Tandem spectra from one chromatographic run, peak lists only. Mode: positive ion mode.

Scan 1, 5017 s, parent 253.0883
123.046	4
137.116	2
139.045	2
151.138	5
153.140	2
165.004	3
169.054	6
175.189	2
177.068	4
179.138	4
181.235	2
193.014	18
193.789	4
195.026	21
197.182	4
207.098	8
210.958	100
217.187	9
225.201	6
235.161	64
236.220	3

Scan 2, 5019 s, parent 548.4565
305.146	19
306.133	7
417.321	11
418.287	16
448.353	22
449.348	30
460.471	6
461.351	6
474.530	7
475.451	13
488.376	20
489.295	16
490.349	28
492.396	6
503.372	7
504.529	9
512.704	8
513.443	9
529.833	15
530.467	100
531.419	48
539.785	11

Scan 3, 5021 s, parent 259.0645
133.052	8
150.043	4
156.960	16
163.172	5
169.167	4
171.003	4
181.205	5
185.113	22
187.203	7
189.101	10
199.127	28
201.099	9
201.991	7
203.085	4
215.228	4
216.982	67
225.192	5
227.287	15
231.275	7
240.231	7
241.141	100
242.192	27

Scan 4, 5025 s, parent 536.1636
100.112	4
147.066	7
149.045	72
167.055	15
221.084	12
223.063	9
225.042	9
239.094	7
281.051	82
283.030	3
299.062	100
326.966	9
341.018	9
344.976	37
355.069	3
359.028	13
415.036	19
417.857	6

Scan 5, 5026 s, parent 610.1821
100.112	4
149.045	17
167.055	3
221.084	28
225.042	2
239.094	12
266.999	5
281.051	15
283.263	9
285.009	29
299.061	17
344.976	5
355.069	100
400.984	11
415.036	8
418.994	6

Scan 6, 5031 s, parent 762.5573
100.112	100
184.073	52
185.077	2
495.265	8
551.327	15
607.390	11
663.450	3

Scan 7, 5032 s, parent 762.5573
184.044	11
505.233	2
607.464	8
663.480	100
664.579	2
702.702	3
744.730	6
745.603	4

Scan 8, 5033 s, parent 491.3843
329.346	7
333.193	5
361.340	4
377.336	4
391.324	4
392.400	7
403.289	16
417.294	10
431.467	26
433.460	17
435.029	12
445.290	7
446.381	6
447.321	6
449.445	9
450.188	5
455.192	8
456.357	4
463.444	4
473.386	100
474.301	20
483.135	12

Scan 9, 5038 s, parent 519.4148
181.102	7
195.125	7
253.129	6
255.042	7
313.151	10
387.312	8
389.309	7
403.365	6
420.382	12
431.382	6
443.334	9
445.384	17
457.450	6
458.491	6
459.449	28
460.677	7
461.352	19
483.530	5
500.839	9
501.465	100
502.413	19
503.199	11

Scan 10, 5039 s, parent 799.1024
184.052	14
429.102	29
524.458	11
538.594	10
605.068	17
655.282	10
657.631	12
667.607	12
668.421	11
711.781	11
725.691	12
736.811	11
738.019	17
738.912	15
739.688	67
740.676	31
753.849	15
755.615	12
763.560	15
766.698	14
780.686	45
781.701	100

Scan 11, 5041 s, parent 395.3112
111.087	5
123.004	8
139.170	5
151.069	10
165.067	8
179.089	5
193.197	6
221.160	5
223.137	4
251.166	6
279.241	4
281.084	6
295.165	4
307.287	9
321.184	6
335.184	28
337.188	9
349.250	8
351.274	6
359.378	17
377.295	100
378.283	12

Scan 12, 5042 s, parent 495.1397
217.019	2
259.065	100
327.078	10
383.140	28
439.203	39

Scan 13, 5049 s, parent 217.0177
99.063	7
111.061	20
121.071	3
129.037	7
133.174	11
135.016	4
142.981	3
147.086	3
155.072	51
157.082	89
158.035	10
159.106	21
161.115	17
171.168	5
173.070	50
175.155	15
175.910	30
182.937	3
185.186	15
189.187	7
199.162	100
200.086	23

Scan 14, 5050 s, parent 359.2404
122.994	10
163.133	10
197.042	16
211.136	24
225.218	9
229.211	11
237.187	12
253.149	11
255.226	9
271.141	33
285.199	25
287.053	9
289.341	11
295.336	8
299.213	44
301.354	18
303.253	18
313.340	16
315.262	15
317.139	20
341.355	100
342.258	42

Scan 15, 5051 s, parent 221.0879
90.952	2
102.952	4
104.968	8
116.968	6
118.984	77
132.999	5
136.994	2
160.927	2
161.030	52
179.041	17
221.088	100

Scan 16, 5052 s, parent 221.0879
59.070	4
109.133	2
113.099	2
119.095	4
123.109	3
125.091	3
137.134	5
147.175	3
149.111	3
159.071	3
161.098	25
161.926	5
162.936	10
163.874	2
165.051	6
175.146	18
178.209	3
179.062	16
179.921	3
193.041	7
203.059	100
204.107	7

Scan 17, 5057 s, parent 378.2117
97.069	9
99.051	16
100.088	12
101.119	8
113.006	14
115.088	6
122.915	9
133.050	7
157.137	7
248.228	8
318.203	28
319.179	12
320.250	19
321.179	7
322.365	6
333.332	6
334.384	7
342.321	5
343.260	7
359.284	23
360.273	100
361.258	69

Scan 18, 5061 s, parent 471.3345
209.132	10
225.197	10
235.008	8
237.198	16
267.201	11
270.233	17
271.237	27
283.180	14
323.229	18
330.204	9
331.222	9
339.155	15
341.229	10
372.352	11
383.321	29
397.210	13
411.201	49
413.262	35
435.370	11
436.197	17
453.397	100
454.310	38

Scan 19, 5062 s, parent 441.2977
221.099	6
237.076	4
251.098	5
253.165	4
259.075	4
269.096	9
283.185	12
287.232	4
301.216	4
309.174	8
311.107	9
315.158	7
353.280	6
367.220	9
381.290	11
383.172	8
395.373	4
399.150	4
405.351	4
423.339	37
424.315	15
441.300	100

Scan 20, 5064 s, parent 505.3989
211.059	7
269.129	8
281.174	8
295.205	8
305.139	10
307.282	7
319.341	8
343.248	9
375.373	12
393.371	7
417.335	20
423.274	8
445.291	33
446.408	7
447.168	29
459.456	7
460.369	10
469.392	17
487.398	100
488.317	25
496.822	10
497.436	16

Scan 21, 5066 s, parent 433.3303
85.096	28
99.050	13
127.020	54
141.027	64
148.974	20
208.892	5
210.844	5
275.059	92
289.051	100
293.099	24
307.097	21
318.882	8
320.873	52
321.889	4
322.870	40
345.084	3
373.335	3
375.160	3
397.375	2
414.468	3
415.329	18
416.348	6

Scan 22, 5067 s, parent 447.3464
85.120	20
99.096	18
141.057	68
149.003	6
287.980	3
289.104	100
307.177	29
431.249	3

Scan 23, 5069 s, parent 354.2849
103.064	100
175.074	71
336.378	8
337.234	31

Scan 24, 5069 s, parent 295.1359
109.137	3
123.010	7
137.055	5
157.118	6
165.214	6
177.199	4
179.144	4
181.190	3
207.078	9
221.112	6
235.104	15
236.101	5
237.069	100
238.031	6
239.177	6
249.167	9
253.175	6
259.212	11
263.294	5
267.195	4
277.213	94
278.289	7

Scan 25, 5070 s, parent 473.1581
95.085	3
100.112	3
103.075	10
109.100	2
116.968	35
123.041	6
181.083	6
193.082	3
195.036	100
209.079	9
237.083	14
253.138	3
255.120	5
267.119	8
275.915	2
296.941	3
305.091	7
325.162	5
341.155	3
361.156	12
417.217	4

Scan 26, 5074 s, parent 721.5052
383.299	11
437.306	12
443.334	10
455.324	10
477.333	13
485.208	11
489.477	13
533.432	14
547.389	11
551.497	10
575.247	21
591.407	18
597.424	16
623.649	28
633.475	25
647.426	27
661.400	76
663.448	16
664.364	11
702.898	16
703.575	100
704.424	33

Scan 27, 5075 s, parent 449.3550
95.085	6
100.112	5
109.101	11
137.133	5
149.023	11
150.026	11
167.003	3
333.007	4
333.266	4
359.845	4
378.133	3
382.126	4
387.303	4
417.235	5
419.810	4
449.358	100

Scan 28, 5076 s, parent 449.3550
85.097	25
86.069	13
99.078	21
141.017	75
142.098	71
143.109	18
148.977	6
149.971	6
289.191	31
290.152	93
291.109	100
307.143	8
308.156	25
309.127	43
361.272	8
375.338	5
389.189	32
391.307	12
413.346	8
431.312	80
432.404	19
433.215	7

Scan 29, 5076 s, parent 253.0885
95.086	3
100.112	6
108.926	55
109.101	4
116.968	7
121.101	3
123.080	3
126.937	13
132.963	19
149.132	3
150.973	6
168.984	100
179.068	4
193.020	2
193.159	3
195.036	7
195.100	4
211.031	21
211.152	3
217.158	3
235.166	3

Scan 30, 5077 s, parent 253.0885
109.142	2
123.109	5
125.112	2
151.107	3
153.165	2
165.040	2
168.947	9
175.195	3
177.085	4
179.073	4
183.076	3
189.202	3
192.995	13
195.092	21
197.107	5
207.242	5
210.131	3
210.985	100
217.147	11
225.204	4
235.123	67
235.957	5

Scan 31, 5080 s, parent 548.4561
239.194	6
305.285	9
306.190	10
326.267	9
417.328	7
418.384	24
431.347	7
446.346	8
448.385	15
449.483	36
461.323	8
475.515	12
488.504	29
489.380	14
490.483	26
493.499	9
503.387	11
504.530	10
512.526	13
513.437	9
530.486	100
531.389	67

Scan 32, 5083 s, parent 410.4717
100.095	17
123.165	6
216.987	100
218.089	7
223.125	5
279.137	5
322.257	7
336.291	8
337.194	6
350.256	29
351.269	10
352.310	9
353.301	8
364.281	6
369.151	8
374.349	12
375.405	9
392.355	93
393.306	41

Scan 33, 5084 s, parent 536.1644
100.112	5
147.065	6
149.045	61
167.055	13
221.084	13
223.063	11
225.043	5
239.095	5
281.051	86
299.062	100
326.966	8
341.018	11
344.976	26
355.070	3
359.028	16
415.036	43
417.856	5
476.870	4

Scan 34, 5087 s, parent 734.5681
183.973	100
496.319	2
674.538	5
676.265	3
698.631	2
716.759	18
717.709	7

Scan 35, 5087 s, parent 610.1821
100.112	2
149.045	16
167.055	3
221.084	26
225.043	3
239.095	12
266.999	4
281.051	14
283.263	9
285.009	29
299.062	18
344.976	5
355.070	100
400.984	10
415.036	7
418.994	6

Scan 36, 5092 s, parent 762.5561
100.112	100
184.073	50
495.265	8
551.327	15
607.389	12
663.452	3

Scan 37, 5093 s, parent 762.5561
183.993	12
607.357	9
663.505	100
664.618	2
702.584	3
744.131	2
744.855	10
745.673	3

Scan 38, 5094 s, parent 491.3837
255.178	6
305.325	6
309.261	5
329.140	5
333.114	7
361.290	5
379.364	5
389.220	6
392.257	11
403.285	13
417.271	14
429.373	8
431.350	35
432.675	5
433.299	13
435.286	10
447.432	6
449.963	9
455.260	12
473.346	100
474.315	18
482.919	9

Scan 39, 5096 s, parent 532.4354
211.181	3
325.032	3
346.186	3
386.354	4
403.222	5
407.293	3
413.393	3
419.456	3
420.472	3
433.311	35
444.367	5
450.398	3
472.341	14
474.417	6
475.449	5
478.437	4
487.709	3
496.348	3
497.337	12
504.285	5
514.455	60
515.391	100

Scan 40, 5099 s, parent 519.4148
253.164	9
255.153	10
281.190	7
313.144	11
319.278	7
371.395	7
387.292	7
389.339	9
403.266	9
419.345	7
420.430	7
431.280	8
445.306	24
459.314	30
461.379	31
473.420	13
475.419	8
477.663	9
483.471	10
501.398	100
502.476	32
503.256	9

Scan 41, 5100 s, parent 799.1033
184.094	10
379.451	7
411.187	15
429.178	15
505.461	7
525.278	10
543.636	7
552.777	11
604.953	14
617.222	8
711.684	20
737.817	19
738.670	14
739.701	67
740.874	34
741.843	9
754.891	13
755.706	10
763.152	10
780.769	70
781.757	100
782.769	18

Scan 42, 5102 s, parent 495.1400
259.064	100
327.077	4
383.140	15
439.202	27

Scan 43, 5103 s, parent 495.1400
258.994	100
435.283	4
439.195	28
476.412	4
477.358	7
478.430	2

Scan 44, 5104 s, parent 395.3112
109.048	10
111.141	6
123.070	10
125.130	7
151.191	12
165.165	8
179.120	7
191.137	5
193.205	12
233.249	8
235.172	7
281.295	5
293.264	5
307.280	7
321.283	10
335.200	26
337.207	10
349.223	6
351.348	8
359.384	21
377.319	100
378.298	15

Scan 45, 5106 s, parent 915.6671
469.361	100
470.252	4
830.569	3
855.836	11
856.708	3
857.681	3
880.043	3
897.196	8
897.958	16

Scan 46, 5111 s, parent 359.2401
122.996	13
137.064	16
163.096	8
165.047	8
197.122	9
211.003	9
215.052	7
255.040	8
256.206	8
257.026	6
271.200	19
285.173	25
299.168	29
303.090	7
312.363	8
313.147	10
314.301	13
317.124	15
327.175	7
331.198	8
341.212	100
342.214	47

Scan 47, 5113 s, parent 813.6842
184.017	100
619.178	3
625.517	3
627.786	3
628.681	16
629.697	3
631.059	4
659.686	2
669.720	2
681.514	2
683.334	6
725.674	5
728.626	3
752.008	4
753.570	15
754.720	8
755.679	7
756.735	4
771.473	5
777.484	4
795.731	51
796.628	11

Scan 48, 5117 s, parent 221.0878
102.952	3
104.968	7
116.968	5
118.984	60
132.999	4
136.994	1
160.926	2
161.031	42
179.041	14
221.088	100

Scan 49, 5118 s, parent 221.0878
111.142	6
119.070	4
123.135	11
130.984	3
133.039	4
135.093	4
147.128	5
149.032	9
151.136	5
161.000	39
163.070	17
165.051	12
175.128	22
176.093	5
177.175	6
178.035	3
179.102	27
185.069	4
186.075	3
193.126	8
203.068	100
204.033	13

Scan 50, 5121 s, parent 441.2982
129.015	14
221.127	14
237.102	22
251.173	17
259.030	16
269.113	38
283.187	35
293.108	20
301.240	18
309.185	25
311.177	29
315.203	27
323.188	15
327.180	20
353.228	26
367.195	24
381.245	51
383.215	31
395.328	24
422.393	16
423.300	100
424.276	34

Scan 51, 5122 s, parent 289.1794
106.042	56
107.067	13
123.062	5
125.094	5
151.033	6
161.149	6
171.089	4
175.153	5
185.074	5
201.115	4
215.111	8
228.965	81
230.121	11
231.156	6
233.270	8
243.186	8
246.179	6
247.266	16
257.260	5
261.189	7
271.190	100
272.224	30

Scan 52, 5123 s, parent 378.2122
97.114	22
99.024	16
111.017	13
113.065	17
115.084	16
123.089	19
137.075	12
153.050	10
248.010	16
315.083	12
318.203	14
319.240	18
320.197	11
321.109	15
325.183	11
333.218	9
336.233	8
342.223	9
343.209	17
359.416	18
360.252	100
361.282	56

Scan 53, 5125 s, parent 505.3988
109.144	5
137.089	7
179.178	6
181.084	7
206.981	8
285.075	9
311.159	6
333.314	6
347.133	7
373.168	6
417.245	12
431.297	15
443.427	7
444.814	9
445.464	33
447.083	21
449.466	6
463.564	7
469.476	10
487.411	100
488.359	17
496.686	17

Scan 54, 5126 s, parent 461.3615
93.000	2
100.112	9
123.041	4
149.023	100
149.974	2
167.035	2
181.082	4
195.098	4
255.119	13
263.869	2
269.135	5
313.161	3
329.159	4
380.020	2
387.170	7
401.290	2
426.724	2
443.349	4
461.356	10

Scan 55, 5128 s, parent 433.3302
85.092	30
99.049	14
127.105	59
141.086	63
148.957	18
208.949	4
210.954	5
273.731	5
275.104	100
289.171	87
293.146	33
307.179	29
318.995	7
320.933	60
321.943	6
322.930	39
323.893	3
345.266	3
373.303	6
375.301	4
415.345	21
416.317	6

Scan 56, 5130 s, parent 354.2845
103.092	100
175.085	68
337.275	30

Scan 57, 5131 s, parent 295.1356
109.103	3
123.086	7
137.016	6
149.130	5
155.055	3
159.174	4
177.177	6
179.161	4
181.098	5
207.086	9
221.141	6
235.149	13
237.042	100
238.141	3
239.131	3
249.186	8
252.148	3
253.235	7
259.226	11
267.249	5
277.139	94
278.263	5

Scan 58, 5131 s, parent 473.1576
103.075	11
116.968	31
123.041	6
134.978	3
137.057	4
167.154	3
181.082	4
193.083	2
195.036	100
197.077	4
200.125	2
209.078	8
237.083	13
255.121	7
267.119	11
269.139	4
281.135	4
296.942	4
305.093	6
341.157	4
361.156	13
417.218	6

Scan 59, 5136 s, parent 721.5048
183.997	14
311.057	10
442.978	11
515.313	27
517.379	14
533.548	20
547.567	11
573.605	11
575.475	12
589.424	12
591.410	13
607.351	11
623.597	13
633.485	13
643.635	15
647.552	25
648.889	14
661.471	82
663.387	17
675.569	13
703.553	100
704.579	23

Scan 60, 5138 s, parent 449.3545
85.113	24
86.086	13
100.113	12
141.088	75
142.106	63
143.189	18
149.025	6
289.204	32
290.176	93
291.172	100
307.318	7
308.218	28
309.198	38
361.312	9
375.315	7
389.235	27
391.417	14
405.349	6
413.379	8
431.376	73
432.371	9
433.199	6

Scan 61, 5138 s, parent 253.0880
95.085	3
100.112	7
108.926	74
109.101	4
116.968	9
123.081	3
123.117	3
126.937	14
132.963	22
137.096	3
149.132	4
150.955	2
150.973	5
168.984	100
177.127	2
179.068	4
195.036	7
195.100	5
211.031	19
211.153	3
217.158	3
235.166	4

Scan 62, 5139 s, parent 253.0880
123.040	5
137.107	3
151.184	3
165.149	3
168.970	10
175.226	4
177.070	3
179.103	5
181.114	4
193.116	15
194.178	3
195.112	23
197.165	4
198.119	2
207.196	4
210.999	100
217.251	11
225.237	2
235.180	65
236.207	4

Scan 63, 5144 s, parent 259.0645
135.084	7
143.144	8
147.127	18
149.042	5
157.027	26
163.044	11
189.244	6
191.036	6
198.137	7
199.128	46
201.159	19
203.191	18
213.157	10
215.195	9
217.028	68
217.899	28
223.170	7
227.043	12
230.931	14
240.098	5
241.147	100
242.132	75

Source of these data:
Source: Mus musculus
MS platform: LTQ Orbitrap Velos Pro
Study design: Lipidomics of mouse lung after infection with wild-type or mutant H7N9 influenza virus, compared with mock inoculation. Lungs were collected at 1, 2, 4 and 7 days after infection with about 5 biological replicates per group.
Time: 1 days
Material: lung
Method: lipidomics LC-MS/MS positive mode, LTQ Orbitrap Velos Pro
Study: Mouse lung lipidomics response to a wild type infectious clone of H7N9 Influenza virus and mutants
